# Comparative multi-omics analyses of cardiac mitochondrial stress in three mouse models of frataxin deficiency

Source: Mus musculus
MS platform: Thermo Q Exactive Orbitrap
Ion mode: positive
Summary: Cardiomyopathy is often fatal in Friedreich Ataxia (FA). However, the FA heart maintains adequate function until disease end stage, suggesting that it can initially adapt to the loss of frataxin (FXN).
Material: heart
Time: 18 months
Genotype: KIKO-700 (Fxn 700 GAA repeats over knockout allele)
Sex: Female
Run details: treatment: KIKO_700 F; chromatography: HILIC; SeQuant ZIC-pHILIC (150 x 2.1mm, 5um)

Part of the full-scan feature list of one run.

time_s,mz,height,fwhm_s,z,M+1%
5,181.015,4.2e5,36,-,-
9,83.060,3.2e6,5,-,-
11,158.154,8.3e5,33,-,-
26,83.060,4.1e6,23,-,-
28,81.045,1.9e6,12,-,-
32,136.062,1.4e6,19,-,-
43,158.154,7.3e5,39,-,-
44,114.091,9.2e5,47,-,-
63,81.045,1.7e6,9,-,-
78,81.045,2.0e6,55,-,-
78,171.149,1.4e6,15,-,-
82,136.062,1.3e6,7,-,-
88,81.045,2.0e6,16,-,-
90,171.149,1.5e6,57,-,-
90,122.081,1.4e6,13,-,-
91,158.154,5.9e5,20,-,-
96,118.086,9.1e5,36,-,-
111,421.317,2.1e6,14,1,25
112,616.463,4.1e5,11,1,39
113,376.259,3.6e6,13,1,22
115,393.286,8.6e6,13,1,23
115,558.421,2.4e6,13,1,31
116,500.379,9.8e6,13,1,26
116,505.335,6.5e5,14,1,25
116,440.322,5.0e5,13,1,21
116,432.238,3.8e5,11,1,34
117,304.175,6.2e5,11,1,16
118,442.337,1.5e7,14,1,23
118,425.311,7.6e5,14,1,24
118,382.280,5.6e5,11,1,19
120,447.293,1.7e6,13,1,22
120,122.081,1.5e6,144,-,-
120,136.062,1.2e6,137,-,-
121,384.295,1.1e7,13,1,20
121,367.269,3.0e6,13,1,19
121,389.251,2.2e6,11,1,21
121,694.422,5.3e5,18,2,71
121,716.435,4.5e5,15,2,71
122,672.409,6.6e5,18,2,90
122,324.238,5.5e5,11,1,13
124,83.060,7.2e6,77,-,-
124,628.383,9.6e5,15,2,62
124,650.396,8.5e5,16,2,66
125,326.254,3.5e6,11,1,16
125,606.370,9.7e5,16,2,60
125,562.344,7.7e5,20,2,61
125,443.273,4.4e5,16,1,14
126,309.227,5.5e6,11,1,16
126,584.357,8.9e5,18,2,57
126,421.259,5.3e5,16,2,44
126,239.089,4.3e5,8,-,-
127,331.209,1.5e6,11,1,16
127,236.149,1.0e6,9,1,14
127,219.123,8.5e5,8,1,10
127,113.060,7.0e5,9,1,9
127,736.433,6.8e5,16,1,36
127,217.107,6.5e5,11,1,10
127,399.246,5.8e5,16,2,47
127,354.285,4.5e5,11,1,20
127,234.134,3.7e5,10,-,-
129,251.185,1.1e7,9,1,14
129,268.212,7.2e5,9,1,13
129,540.331,6.3e5,20,2,57
129,652.412,5.8e5,15,1,36
129,296.243,5.2e5,9,1,17
129,518.318,4.8e5,20,2,55
130,273.167,2.3e6,9,1,13
130,692.406,1.1e6,15,1,35
131,564.359,1.7e6,13,1,29
131,604.354,1.6e6,14,1,29
131,648.380,1.5e6,15,1,33
131,608.386,1.1e6,13,1,29
131,524.371,1.0e6,19,1,28
131,496.304,4.1e5,18,2,48
134,83.060,5.9e6,9,-,-
134,520.333,2.4e6,13,1,24
135,476.307,3.4e6,12,1,22
135,560.328,1.5e6,14,1,27
136,516.302,1.3e6,13,1,26
137,432.280,4.8e6,10,1,20
139,193.144,2.0e6,9,1,10
139,472.276,9.7e5,12,1,22
139,210.170,6.4e5,9,1,10
140,83.060,6.4e6,17,-,-
140,388.254,5.8e6,10,1,17
140,215.125,8.3e5,9,1,11
140,393.209,4.6e5,8,1,17
141,114.066,6.2e6,17,-,-
141,81.045,2.0e6,70,-,-
141,428.249,5.6e5,12,1,20
141,176.107,4.7e5,10,-,-
143,344.228,5.2e6,10,1,16
143,327.201,7.5e5,10,1,15
143,349.183,4.9e5,10,1,16
148,300.202,3.8e6,9,1,13
148,283.175,1.6e6,9,1,14
148,171.149,1.3e6,59,-,-
148,305.157,9.4e5,8,1,12
148,328.233,6.8e5,8,1,14
149,88.076,1.4e6,4,-,-
149,162.091,5.9e5,9,1,10
153,239.149,3.0e6,9,1,10
153,256.175,2.3e6,9,1,11
153,284.207,1.3e6,9,1,12
153,261.131,1.3e6,9,1,10
154,88.076,1.0e7,9,1,5
157,114.066,6.1e6,29,-,-
157,192.160,2.4e6,12,1,10
158,234.206,6.2e5,12,1,13
158,219.084,4.1e5,8,-,-
161,114.091,2.2e6,13,1,7
162,195.123,7.0e6,9,1,8
162,83.060,4.5e6,17,-,-
162,217.105,2.6e6,9,1,9
162,240.181,2.3e6,9,1,10
162,218.212,1.7e6,14,1,13
164,212.149,1.3e6,9,1,9
164,316.248,4.1e5,14,1,20
165,206.102,5.6e5,8,1,9
168,222.053,1.2e6,8,1,6
168,138.091,6.8e5,11,1,9
169,239.079,1.3e6,8,1,8
169,198.053,1.2e6,8,1,6
169,226.084,7.2e5,8,1,8
169,181.028,6.5e5,33,-,-
172,189.073,1.8e6,8,1,6
174,81.045,1.9e6,20,-,-
175,90.055,2.0e6,4,1,9
175,146.081,1.1e6,8,1,6
177,151.097,6.0e6,5,1,7
177,288.217,2.9e6,5,1,15
177,168.123,2.4e6,5,1,6
177,244.191,9.5e5,7,1,13
177,226.180,7.1e5,7,1,14
177,196.154,6.3e5,5,1,9
177,310.201,4.7e5,7,1,15
177,192.087,4.4e5,5,-,-
179,247.167,2.9e6,9,1,12
179,124.087,9.2e5,13,1,7
187,298.097,4.5e5,33,1,12
199,338.051,4.4e5,38,-,-
202,146.081,4.2e6,5,-,-
205,123.055,3.1e7,25,1,7
205,114.091,8.4e5,48,-,-
206,171.149,1.3e6,13,-,-
207,114.066,6.1e6,151,-,-
207,83.060,6.0e6,13,-,-
207,260.186,1.8e6,41,-,-
208,81.045,2.0e6,33,-,-
210,146.081,7.9e6,8,-,-
211,176.092,5.8e5,25,1,9
212,83.060,4.9e6,7,-,-
215,158.081,9.3e5,24,-,-
219,153.066,4.7e5,25,1,9
220,146.081,9.2e6,15,1,6
224,96.044,4.7e5,23,1,7
231,81.045,1.8e6,11,-,-
240,171.149,1.3e6,89,-,-
243,83.060,4.1e6,15,-,-
244,114.091,7.9e5,64,-,-
251,176.092,2.0e6,12,-,-
255,83.060,3.7e6,4,-,-
259,83.060,4.5e6,9,-,-
259,81.045,2.0e6,17,-,-
260,158.081,1.2e6,36,-,-
266,83.060,4.0e6,5,-,-
267,176.092,2.5e6,23,1,7
270,246.170,2.4e6,37,1,13
278,81.045,1.9e6,29,-,-
278,247.167,1.5e6,153,1,12
279,165.051,7.2e5,106,-,-
284,134.081,3.3e6,18,1,5
288,130.159,3.8e6,22,1,9
292,244.154,1.3e6,21,1,13
294,280.175,3.8e5,16,-,-
295,257.099,1.8e6,20,1,11
295,217.107,8.6e5,17,1,11
295,252.144,8.4e5,17,1,10
295,235.118,7.7e5,17,1,11
295,173.081,3.9e5,19,-,-
299,240.102,4.0e6,19,1,16
299,122.081,1.4e6,79,-,-
299,174.128,5.4e5,23,1,14
299,225.127,4.3e5,17,1,9
300,208.100,1.9e7,17,1,9
301,230.082,1.8e6,21,1,8
301,126.022,6.7e5,18,-,-
306,150.112,3.0e6,11,1,6
306,82.053,4.7e5,76,-,-
308,105.042,4.4e5,177,-,-
309,171.149,1.2e6,17,-,-
309,475.197,5.4e5,11,1,20
313,232.154,3.6e7,20,1,12
313,118.086,1.1e6,73,-,-
316,123.055,2.2e6,103,-,-
319,160.133,5.9e5,21,1,9
320,269.102,2.2e6,22,-,-
321,268.104,2.3e8,19,1,11
321,407.099,3.8e5,27,-,-
322,290.086,1.9e6,17,1,8
322,234.077,8.8e5,19,-,-
322,114.091,8.5e5,24,-,-
323,83.060,7.4e6,44,-,-
323,268.089,1.5e6,19,-,-
323,186.074,7.4e5,17,1,7
323,105.042,6.5e5,16,-,-
323,479.192,3.7e5,19,1,21
325,350.094,8.2e5,22,-,-
328,230.139,1.1e6,16,1,13
332,137.059,4.7e5,26,-,-
334,136.062,2.3e7,27,1,6
334,83.060,6.3e6,55,-,-
334,276.180,2.9e6,14,1,15
334,81.045,1.9e6,25,-,-
334,118.086,1.7e6,27,1,6
334,180.138,1.0e6,42,1,13
334,274.089,4.8e5,10,1,12
337,165.051,1.3e6,57,-,-
337,236.165,9.8e5,26,1,14
338,132.077,5.6e5,6,-,-
340,146.118,7.0e5,9,-,-
341,115.070,7.3e5,8,-,-
346,136.048,1.2e6,16,1,4
347,114.066,2.2e7,18,1,0
347,227.125,1.9e6,12,1,9
347,172.119,9.0e5,17,1,6
349,115.070,9.8e5,12,1,2
349,132.077,9.7e5,5,-,-
349,162.113,5.5e5,5,-,-
349,204.123,5.1e5,5,-,-
350,210.134,1.4e6,16,1,9
351,175.144,4.2e5,17,1,8
353,165.051,1.7e6,17,-,-
360,114.091,7.2e5,6,-,-
362,218.139,5.3e7,14,1,11
362,146.118,1.0e7,17,1,0
362,216.171,7.8e5,13,1,10
362,147.121,7.3e5,17,-,-
362,240.120,5.8e5,14,1,12
363,158.118,6.6e6,15,1,8
369,241.155,6.2e6,19,1,14
372,229.164,8.4e5,15,1,8
373,165.051,1.8e6,19,-,-
373,457.302,1.5e6,11,1,21
374,229.155,1.3e8,15,1,12
374,251.137,2.1e6,14,1,11
374,81.045,1.6e6,41,-,-
374,230.152,9.1e5,16,-,-
376,171.149,1.3e6,73,-,-
376,318.191,4.1e5,14,1,16
377,114.091,8.7e5,36,-,-
379,276.181,4.6e5,14,1,14
379,178.072,4.1e5,15,1,11
383,137.046,3.1e7,19,1,6
383,159.028,7.9e6,18,1,6
383,83.060,5.3e6,4,-,-
383,295.066,2.0e6,13,1,10
383,200.054,1.9e6,18,1,8
383,138.043,4.8e5,17,1,5
383,181.010,3.9e5,19,1,6
383,273.084,3.8e5,13,1,14
384,175.002,8.8e5,18,1,6
386,83.060,4.9e6,5,-,-
386,276.040,3.8e5,19,1,12
390,184.057,5.0e5,23,1,12
392,144.102,1.1e7,5,-,-
392,200.034,9.1e5,21,1,7
392,241.061,5.8e5,21,1,7
392,203.063,4.5e5,19,1,15
396,145.106,1.4e6,9,-,-
396,174.160,8.2e5,17,1,8
399,83.060,4.7e6,21,-,-
400,144.102,2.3e7,12,1,8
400,202.155,1.9e6,13,1,9
401,114.066,4.4e6,44,-,-
403,162.076,4.6e5,13,1,8
404,262.165,3.0e6,12,1,13
404,219.170,1.9e6,10,1,10
405,76.076,3.3e6,12,-,-
408,166.086,1.3e7,14,1,10
408,120.081,3.8e6,14,1,8
408,118.086,8.0e5,27,-,-
409,151.144,9.1e6,12,1,6
410,76.076,3.5e6,8,1,4
410,215.139,7.3e5,45,1,11
412,118.123,5.3e5,17,1,8
413,86.096,6.0e5,5,-,-
413,140.002,4.1e5,69,-,-
414,122.081,2.0e6,97,-,-
415,279.191,4.1e5,9,-,-
417,204.133,2.2e6,16,-,-
418,114.091,8.8e5,10,-,-
418,85.028,5.6e5,13,1,4
419,407.239,5.5e6,10,1,20
419,255.119,4.1e5,13,-,-
420,204.123,3.2e8,16,1,10
420,83.060,5.9e6,18,-,-
420,226.105,3.7e6,15,1,10
420,432.271,4.8e5,14,1,28
422,132.102,1.8e7,14,1,0
422,165.051,2.7e6,32,-,-
422,123.055,2.1e6,63,-,-
422,86.096,1.5e6,13,1,7
422,171.149,1.3e6,92,-,-
422,133.105,1.1e6,14,1,4
422,205.121,9.7e5,16,-,-
422,145.050,6.1e5,16,1,6
422,173.128,4.1e5,14,1,9
423,204.115,2.4e6,18,1,11
423,114.091,9.2e5,97,-,-
423,130.086,3.7e5,20,-,-
424,83.060,6.2e6,12,-,-
424,85.028,5.9e5,11,-,-
425,321.202,1.4e6,9,1,18
425,138.049,1.1e6,5,-,-
425,178.123,5.5e5,45,-,-
427,196.133,1.3e6,45,-,-
429,118.082,5.0e5,12,-,-
429,408.083,4.5e5,22,-,-
429,186.113,4.0e5,15,1,12
430,140.068,2.0e6,15,1,6
430,257.147,6.7e5,10,1,12
432,118.086,6.8e7,15,1,5
432,291.070,9.6e6,21,1,10
432,176.139,5.0e6,16,1,8
432,307.044,1.1e6,20,1,11
432,408.149,4.5e5,11,1,20
433,537.169,3.3e6,12,1,24
433,332.096,1.8e6,20,1,14
433,138.043,6.4e5,14,-,-
433,178.072,6.1e5,16,1,10
433,235.165,3.7e5,10,1,12
434,137.046,4.4e7,16,1,6
434,269.088,1.7e7,16,1,11
434,220.118,8.4e6,12,1,9
434,559.151,3.9e6,14,1,23
434,118.091,5.6e5,14,1,12
435,114.066,4.9e6,24,-,-
435,242.100,1.8e6,11,1,10
435,136.062,1.8e6,60,1,9
435,218.139,1.5e6,12,1,11
435,118.082,5.3e5,14,-,-
440,423.135,3.8e5,11,1,16
442,248.149,3.4e7,13,1,12
442,86.096,9.1e5,14,1,6
442,327.141,4.7e5,19,1,9
444,155.054,3.1e6,11,1,3
448,176.128,1.1e7,14,1,9
449,83.060,4.6e6,22,-,-
452,138.055,2.8e6,21,1,8
458,166.086,2.1e6,14,1,10
462,165.051,3.2e6,47,-,-
465,188.071,1.9e6,14,1,12
465,112.051,9.1e5,14,1,5
465,194.102,5.8e5,13,1,8
466,181.028,6.0e6,85,-,-
466,205.097,3.1e6,14,1,12
466,244.093,1.4e6,14,1,10
466,266.075,6.6e5,13,1,10
469,150.058,6.7e6,14,1,6
469,133.032,7.9e5,14,1,4
470,180.033,6.7e5,15,1,10
473,83.060,4.5e6,17,-,-
475,181.029,6.0e6,16,-,-
476,123.055,1.8e6,56,-,-
481,196.097,1.4e6,14,1,11
481,227.086,5.7e5,17,1,6
483,83.060,3.6e6,7,-,-
483,136.062,1.4e6,14,-,-
483,74.096,5.4e5,45,1,5
484,104.071,1.3e6,20,1,5
488,130.086,2.4e6,15,1,6
489,114.066,4.5e6,63,-,-
493,83.060,3.3e6,6,-,-
494,94.065,3.8e5,21,-,-
496,176.128,6.3e5,14,1,8
496,194.118,4.9e5,28,-,-
497,165.051,3.5e6,26,-,-
500,72.081,5.8e5,14,1,6
501,118.086,1.1e7,15,1,6
501,170.092,2.0e6,12,1,10
501,124.087,4.7e5,84,1,8
502,241.155,6.0e6,15,1,12
502,104.107,4.1e6,4,-,-
502,160.097,1.5e6,12,1,7
504,117.074,1.1e6,7,1,9
505,116.071,1.9e7,12,1,0
505,284.099,1.0e6,15,1,11
505,306.081,9.7e5,12,1,11
505,168.102,9.3e5,15,1,7
505,152.057,7.8e5,16,-,-
505,299.119,4.6e5,10,1,7
511,104.107,3.2e7,12,1,6
515,229.164,6.1e5,14,1,13
516,230.152,6.7e5,16,-,-
517,229.155,8.9e7,16,1,12
517,241.050,1.5e6,88,1,9
517,251.136,7.2e5,15,1,10
517,225.072,5.9e5,89,1,12
517,200.023,5.4e5,131,-,-
